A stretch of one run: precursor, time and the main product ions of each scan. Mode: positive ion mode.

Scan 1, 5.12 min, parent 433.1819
[253.123, 77], [267.138, 70], [281.121, 67]
[281.153, 68], [295.134, 64], [309.149, 64]
[313.144, 66], [327.159, 75], [337.148, 61]
[341.139, 62], [355.154, 100], [373.165, 75]
[401.156, 84], [415.170, 69]

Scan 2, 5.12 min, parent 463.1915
[265.124, 7], [279.138, 7], [297.149, 9]
[307.133, 8], [311.128, 9], [325.144, 10]
[339.159, 8], [343.154, 7], [367.153, 8]
[367.194, 8], [371.148, 9], [385.163, 9]
[431.168, 11], [463.195, 100]

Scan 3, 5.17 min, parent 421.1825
[241.123, 71], [255.139, 73], [265.122, 61]
[269.117, 64], [283.133, 89], [297.149, 68]
[301.144, 69], [311.128, 84], [315.159, 62]
[325.144, 66], [329.139, 76], [343.154, 100]
[361.165, 72], [389.157, 72]

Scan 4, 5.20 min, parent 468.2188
[299.127, 44], [313.144, 69], [327.159, 55]
[331.155, 47], [341.138, 68], [355.154, 53]
[359.149, 62], [373.164, 88], [391.177, 59]
[401.154, 71], [405.192, 53], [419.169, 100]
[433.177, 78], [451.194, 50]

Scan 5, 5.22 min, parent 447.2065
[133.065, 10], [281.153, 10], [291.138, 10]
[309.149, 17], [327.160, 10], [337.143, 10]
[341.175, 11], [351.158, 11], [369.170, 17]
[387.183, 11], [397.162, 11], [415.175, 19]
[429.188, 17], [447.213, 100]

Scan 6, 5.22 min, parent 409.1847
[229.123, 59], [239.108, 48], [243.138, 58]
[253.123, 60], [257.117, 69], [271.133, 100]
[285.148, 59], [299.128, 88], [303.159, 52]
[313.144, 72], [317.139, 86], [331.154, 91]
[359.147, 52], [377.159, 70]

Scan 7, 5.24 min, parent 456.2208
[241.123, 43], [287.129, 54], [301.144, 62]
[319.154, 43], [329.139, 64], [343.154, 43]
[347.149, 58], [361.165, 72], [379.177, 66]
[389.156, 76], [407.171, 100], [421.182, 65]
[439.197, 57], [456.218, 54]

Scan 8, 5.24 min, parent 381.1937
[173.096, 54], [187.112, 56], [215.107, 55]
[225.128, 53], [229.123, 62], [243.138, 93]
[261.149, 56], [271.133, 69], [285.149, 78]
[289.144, 57], [303.159, 100], [331.154, 66]
[349.165, 69], [381.189, 70]

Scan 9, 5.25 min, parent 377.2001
[229.123, 45], [257.118, 54], [257.154, 55]
[271.169, 45], [281.154, 51], [285.149, 52]
[299.165, 77], [317.139, 51], [317.175, 44]
[327.159, 57], [345.133, 45], [345.170, 55]
[359.186, 69], [377.197, 100]

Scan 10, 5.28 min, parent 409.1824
[211.112, 54], [215.107, 56], [229.123, 67]
[239.108, 50], [243.139, 72], [257.118, 74]
[271.133, 87], [285.148, 58], [299.128, 84]
[313.143, 60], [317.138, 72], [331.154, 100]
[359.148, 57], [377.160, 70]

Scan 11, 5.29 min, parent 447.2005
[133.065, 96], [145.102, 64], [267.138, 74]
[281.154, 76], [291.138, 61], [309.149, 97]
[323.164, 79], [327.159, 62], [337.143, 79]
[341.175, 64], [355.155, 68], [369.168, 97]
[415.174, 100], [429.186, 92]

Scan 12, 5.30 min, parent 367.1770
[159.117, 49], [173.096, 48], [187.112, 52]
[215.107, 62], [229.123, 83], [243.138, 46]
[247.133, 60], [257.118, 63], [271.133, 56]
[275.128, 83], [289.144, 100], [307.155, 65]
[317.138, 63], [335.149, 58]

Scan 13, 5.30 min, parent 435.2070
[255.138, 20], [283.133, 26], [297.149, 27]
[311.164, 23], [325.144, 28], [329.175, 22]
[339.159, 20], [343.155, 26], [357.170, 33]
[375.181, 20], [385.162, 21], [403.177, 28]
[417.188, 21], [435.202, 100]

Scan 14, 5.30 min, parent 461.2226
[119.086, 24], [157.101, 24], [291.137, 24]
[295.134, 28], [295.169, 26], [309.148, 25]
[323.165, 27], [337.180, 24], [341.175, 24]
[351.159, 31], [383.186, 40], [429.197, 31]
[443.203, 28], [461.225, 100]

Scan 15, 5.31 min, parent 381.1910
[173.096, 10], [201.091, 11], [215.107, 13]
[229.123, 15], [243.102, 11], [243.138, 16]
[261.149, 12], [271.135, 17], [285.151, 13]
[289.145, 15], [303.162, 21], [331.156, 12]
[349.168, 14], [381.188, 100]

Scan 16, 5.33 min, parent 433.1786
[267.138, 9], [281.154, 8], [295.133, 10]
[295.169, 11], [313.144, 8], [323.128, 8]
[323.165, 9], [327.159, 9], [337.180, 8]
[355.154, 9], [355.191, 11], [401.153, 9]
[415.219, 8], [433.184, 100]

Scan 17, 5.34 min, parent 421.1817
[227.107, 18], [241.122, 16], [255.138, 20]
[269.119, 17], [283.134, 25], [301.145, 19]
[311.129, 19], [315.161, 18], [329.139, 20]
[329.176, 15], [343.155, 24], [343.192, 19]
[389.154, 21], [421.186, 100]

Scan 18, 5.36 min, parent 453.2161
[107.085, 63], [187.112, 59], [227.107, 60]
[241.123, 65], [255.139, 78], [269.117, 59]
[283.133, 82], [301.144, 60], [315.159, 68]
[329.139, 66], [343.154, 100], [357.170, 60]
[375.180, 68], [403.173, 68]

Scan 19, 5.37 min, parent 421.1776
[227.107, 68], [241.123, 89], [255.138, 73]
[269.118, 80], [283.133, 100], [297.149, 70]
[301.144, 74], [311.128, 72], [311.165, 79]
[329.139, 81], [343.154, 83], [343.192, 84]
[361.164, 65], [389.154, 100]

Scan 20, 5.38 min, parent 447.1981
[107.086, 49], [119.086, 59], [133.065, 100]
[157.101, 47], [199.112, 47], [267.138, 59]
[309.149, 57], [327.159, 53], [337.143, 52]
[341.175, 47], [355.154, 72], [369.169, 75]
[387.180, 61], [415.174, 95]

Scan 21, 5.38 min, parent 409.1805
[211.112, 66], [215.107, 66], [229.123, 76]
[243.139, 60], [257.116, 81], [271.133, 100]
[285.113, 57], [299.128, 100], [299.164, 62]
[303.159, 57], [317.139, 91], [331.154, 85]
[359.148, 65], [377.156, 65]

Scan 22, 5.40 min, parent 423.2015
[211.112, 52], [225.127, 63], [229.122, 54]
[243.138, 66], [253.123, 60], [271.133, 63]
[285.149, 100], [313.144, 92], [327.159, 58]
[331.154, 62], [345.170, 81], [373.164, 67]
[391.177, 61], [423.205, 81]

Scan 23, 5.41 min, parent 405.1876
[225.127, 18], [253.123, 14], [267.138, 17]
[285.149, 17], [295.133, 17], [299.164, 16]
[309.148, 14], [313.144, 17], [327.159, 22]
[345.170, 20], [355.154, 15], [373.164, 21]
[387.175, 14], [405.189, 100]

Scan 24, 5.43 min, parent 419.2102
[199.112, 19], [225.128, 20], [267.138, 25]
[281.154, 32], [295.169, 18], [299.164, 21]
[309.148, 24], [327.159, 26], [341.175, 36]
[359.188, 23], [369.170, 27], [387.183, 30]
[401.195, 19], [419.207, 100]

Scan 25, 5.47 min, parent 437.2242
[173.096, 66], [225.128, 69], [253.124, 64]
[267.138, 65], [271.133, 65], [285.149, 90]
[299.128, 76], [299.164, 94], [327.159, 100]
[345.169, 70], [359.185, 91], [369.169, 63]
[387.181, 76], [405.198, 68]

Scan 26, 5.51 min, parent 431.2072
[107.086, 7], [237.128, 7], [279.138, 7]
[293.153, 10], [307.169, 7], [311.165, 7]
[321.148, 7], [325.179, 7], [339.159, 9]
[353.175, 10], [371.185, 11], [385.201, 7]
[399.180, 11], [431.212, 100]

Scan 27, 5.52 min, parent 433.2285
[253.123, 13], [281.123, 12], [281.152, 14]
[295.170, 16], [337.180, 13], [341.140, 13]
[341.174, 13], [355.191, 18], [373.163, 12]
[383.185, 13], [401.150, 15], [401.204, 15]
[415.212, 13], [433.224, 100]

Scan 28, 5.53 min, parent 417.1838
[237.129, 8], [279.139, 9], [297.150, 9]
[311.165, 8], [325.145, 12], [339.160, 8]
[339.198, 8], [357.168, 9], [385.162, 11]
[385.208, 7], [399.172, 7], [399.223, 9]
[402.062, 8], [417.188, 100]

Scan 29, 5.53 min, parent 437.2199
[107.086, 27], [225.128, 27], [243.137, 25]
[267.138, 31], [285.149, 32], [299.165, 31]
[313.144, 25], [327.159, 48], [345.170, 32]
[359.186, 31], [373.165, 28], [387.180, 34]
[405.193, 54], [437.216, 100]

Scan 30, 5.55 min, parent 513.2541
[91.054, 100], [93.070, 66], [95.086, 73]
[107.086, 96], [109.065, 69], [123.081, 89]
[133.101, 68], [135.080, 68], [139.075, 69]
[157.102, 80], [159.081, 77], [173.097, 72]
[175.076, 76], [269.117, 70]

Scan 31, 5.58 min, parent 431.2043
[133.065, 9], [145.101, 7], [187.111, 7]
[279.138, 8], [293.153, 8], [297.149, 7]
[311.164, 8], [321.149, 7], [325.180, 8]
[339.159, 8], [353.175, 9], [371.187, 10]
[399.178, 10], [431.210, 100]

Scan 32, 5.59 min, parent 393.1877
[213.127, 25], [241.123, 34], [255.138, 39]
[273.149, 33], [283.133, 29], [287.164, 29]
[301.144, 43], [315.159, 44], [319.154, 24]
[333.170, 36], [343.191, 28], [347.186, 29]
[361.164, 37], [393.193, 100]

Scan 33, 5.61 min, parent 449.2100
[119.085, 12], [133.101, 11], [135.080, 12]
[145.101, 12], [155.070, 12], [297.149, 17]
[311.164, 16], [325.143, 13], [339.159, 15]
[357.170, 16], [371.185, 15], [399.173, 14]
[417.188, 16], [449.214, 100]

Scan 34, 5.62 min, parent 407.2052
[171.117, 47], [213.127, 49], [227.143, 48]
[241.123, 50], [255.138, 69], [269.154, 78]
[273.149, 46], [283.166, 49], [287.165, 51]
[297.149, 86], [315.159, 100], [329.175, 91]
[357.170, 55], [375.182, 77]

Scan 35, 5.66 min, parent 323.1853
[107.085, 24], [171.117, 24], [185.133, 30]
[189.127, 24], [203.107, 22], [203.143, 27]
[217.122, 26], [231.138, 39], [245.154, 35]
[263.165, 31], [273.149, 25], [291.159, 38]
[305.174, 24], [323.189, 100]

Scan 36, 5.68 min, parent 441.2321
[91.054, 11], [133.101, 12], [135.080, 11]
[143.086, 12], [159.117, 12], [173.096, 12]
[199.112, 12], [203.107, 11], [217.122, 11]
[225.127, 11], [363.194, 11], [381.206, 11]
[409.203, 12], [441.229, 100]

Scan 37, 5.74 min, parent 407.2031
[185.133, 18], [227.143, 19], [241.123, 20]
[255.138, 27], [269.154, 27], [287.165, 21]
[297.149, 33], [315.159, 27], [329.174, 27]
[333.170, 19], [347.187, 27], [357.208, 18]
[375.178, 24], [407.206, 100]

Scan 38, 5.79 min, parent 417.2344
[107.086, 19], [133.101, 19], [265.159, 17]
[279.175, 20], [283.169, 17], [297.185, 19]
[307.169, 21], [325.180, 24], [339.196, 39]
[357.208, 21], [367.191, 24], [385.201, 36]
[399.215, 22], [417.229, 100]

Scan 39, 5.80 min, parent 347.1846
[159.117, 12], [171.117, 13], [185.132, 13]
[209.132, 15], [213.127, 17], [227.143, 20]
[237.128, 12], [255.138, 28], [269.154, 24]
[273.149, 17], [287.164, 28], [315.159, 30]
[315.196, 14], [347.183, 100]

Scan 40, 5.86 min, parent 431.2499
[95.085, 41], [107.086, 35], [119.086, 40]
[133.101, 36], [157.102, 32], [171.117, 38]
[251.144, 32], [339.196, 35], [353.212, 48]
[371.226, 45], [381.209, 42], [399.222, 62]
[413.233, 38], [431.250, 100]

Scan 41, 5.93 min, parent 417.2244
[95.086, 53], [107.085, 65], [119.085, 56]
[265.157, 53], [283.169, 46], [293.154, 51]
[297.185, 63], [307.170, 67], [325.181, 100]
[339.195, 70], [343.190, 50], [357.208, 66]
[367.190, 62], [385.201, 88]

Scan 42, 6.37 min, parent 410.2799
[234.182, 3], [248.162, 12], [374.303, 100]
[410.280, 28]

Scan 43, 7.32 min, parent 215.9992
[87.977, 100], [93.045, 4], [97.076, 3]
[107.061, 5], [122.071, 4], [134.071, 15]
[148.088, 3], [163.098, 3], [173.989, 64]
[174.089, 6], [175.098, 26], [176.105, 5]
[189.113, 2], [199.097, 3]

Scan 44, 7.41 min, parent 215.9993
[81.045, 2], [87.977, 100], [97.076, 3]
[107.061, 4], [114.091, 3], [122.072, 3]
[134.072, 13], [148.087, 3], [163.099, 3]
[173.989, 74], [174.090, 3], [175.098, 22]
[176.106, 5], [189.113, 4]

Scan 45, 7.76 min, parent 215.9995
[80.032, 2], [87.977, 100], [93.045, 2]
[107.060, 5], [134.072, 13], [148.086, 3]
[172.087, 2], [173.989, 61], [174.088, 5]
[174.103, 3], [175.098, 18], [176.106, 5]
[189.112, 3], [190.172, 2]

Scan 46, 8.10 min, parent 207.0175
[84.946, 2], [102.956, 1], [115.964, 100]
[116.972, 7], [133.975, 40], [138.980, 2]
[142.975, 2], [148.087, 1], [155.975, 1]
[156.991, 9], [165.114, 1], [165.991, 8]
[184.002, 14], [207.018, 1]

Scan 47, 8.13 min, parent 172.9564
[90.903, 25], [97.008, 3], [99.003, 13]
[100.112, 1], [104.009, 2], [108.914, 2]
[122.019, 65], [131.930, 21], [132.004, 16]
[145.035, 4], [149.940, 68], [150.014, 100]
[167.951, 6], [172.957, 6]

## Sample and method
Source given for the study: environmental samples
Instrument: Q Exactive
This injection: material: dissolved organic matter from seawater (PPL extract); extract: solid phase extraction (PPL), methanol; setting: Station M; method: C18 reverse phase, Q Exactive, positive ESI
Data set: Lab ETNP 2017 and 2018
Accession: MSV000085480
